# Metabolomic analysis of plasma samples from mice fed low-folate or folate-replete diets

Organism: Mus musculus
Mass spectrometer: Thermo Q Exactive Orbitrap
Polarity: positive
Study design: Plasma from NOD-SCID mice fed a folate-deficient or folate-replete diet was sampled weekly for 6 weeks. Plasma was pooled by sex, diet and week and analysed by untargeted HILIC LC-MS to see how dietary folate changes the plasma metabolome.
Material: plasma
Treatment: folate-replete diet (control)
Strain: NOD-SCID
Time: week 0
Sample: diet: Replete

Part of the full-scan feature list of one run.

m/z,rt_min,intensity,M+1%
716.284,9.38,4.2e5,-
710.648,9.38,4.2e5,-
710.739,9.38,4.0e5,-
294.060,9.38,2.7e5,-
130.159,9.38,2.7e5,-
743.692,9.40,6.2e5,-
155.107,9.40,3.6e5,-
316.982,9.40,2.9e5,-
167.049,9.40,2.8e5,-
724.878,9.40,2.6e5,-
522.120,9.40,2.4e5,-
710.785,9.42,6.2e5,-
744.584,9.42,5.8e5,-
750.198,9.42,4.7e5,-
103.955,9.42,3.3e5,-
136.022,9.42,2.3e5,-
641.210,9.44,5.2e5,-
212.106,9.44,4.4e5,-
108.011,9.44,2.9e5,-
484.107,9.44,2.7e5,-
365.207,9.44,2.3e5,-
501.066,9.44,2.2e5,-
251.037,9.46,6.5e5,-
161.129,9.46,6.5e5,-
773.076,9.46,5.4e5,-
750.440,9.46,4.4e5,-
420.015,9.46,3.7e5,-
523.048,9.48,6.4e5,-
273.018,9.48,3.4e5,-
795.059,9.48,3.1e5,-
189.114,9.48,2.6e5,-
248.170,9.48,1.9e5,-
176.103,9.50,8.3e5,-
398.033,9.50,7.0e5,-
87.055,9.50,3.4e5,-
710.832,9.50,3.4e5,-
744.822,9.52,3.8e5,-
676.175,9.52,2.9e5,-
826.323,9.54,2.5e5,-
212.109,9.54,1.8e5,-
653.607,9.54,1.8e5,-
787.912,9.54,1.3e5,-
126.103,9.56,8.0e5,-
365.105,9.56,5.7e5,-
748.079,9.56,2.0e5,-
185.960,9.56,1.6e5,-
836.607,9.56,1.4e5,-
295.096,9.58,2.5e5,-
313.176,9.58,1.8e5,-
273.155,9.58,1.7e5,-
163.133,9.58,1.5e5,-
746.736,9.58,1.4e5,-
125.090,9.58,1.3e5,-
226.116,9.60,4.1e5,-
803.288,9.60,3.1e5,-
104.071,9.62,8.2e5,-
227.114,9.62,6.1e5,-
781.762,9.62,3.5e5,-
189.087,9.62,2.5e5,-
219.134,9.62,1.6e5,-
460.194,9.62,1.5e5,-
87.044,9.62,1.5e5,-
236.073,9.64,3.3e5,-
781.712,9.64,2.9e5,-
809.586,9.64,2.7e5,-
100.076,9.64,2.6e5,-
750.345,9.64,2.2e5,-
683.177,9.64,2.1e5,-
822.911,9.64,2.0e5,-
191.040,9.64,1.9e5,-
872.850,9.64,1.4e5,-
162.076,9.64,1.4e5,-
128.954,9.66,2.8e5,-
743.692,9.66,2.6e5,-
190.071,9.66,2.4e5,-
213.123,9.66,1.9e5,-
205.086,9.66,1.6e5,-
750.250,9.68,2.9e5,-
708.181,9.68,2.7e5,-
676.036,9.68,2.3e5,-
193.134,9.68,1.8e5,-
212.054,9.68,1.8e5,-
212.106,9.69,4.1e5,-
710.737,9.69,2.2e5,-
743.489,9.69,1.9e5,-
244.079,9.69,1.6e5,-
135.107,9.69,1.5e5,-
641.353,9.69,1.3e5,-
212.087,9.71,5.6e5,-
241.079,9.71,3.1e5,-
750.441,9.71,2.8e5,-
405.199,9.71,2.2e5,-
212.082,9.71,2.1e5,-
708.279,9.71,1.9e5,-
255.134,9.73,4.9e5,-
853.433,9.73,2.6e5,-
193.095,9.73,2.5e5,-
202.180,9.73,2.5e5,-
750.490,9.73,2.3e5,-
746.680,9.73,2.2e5,-
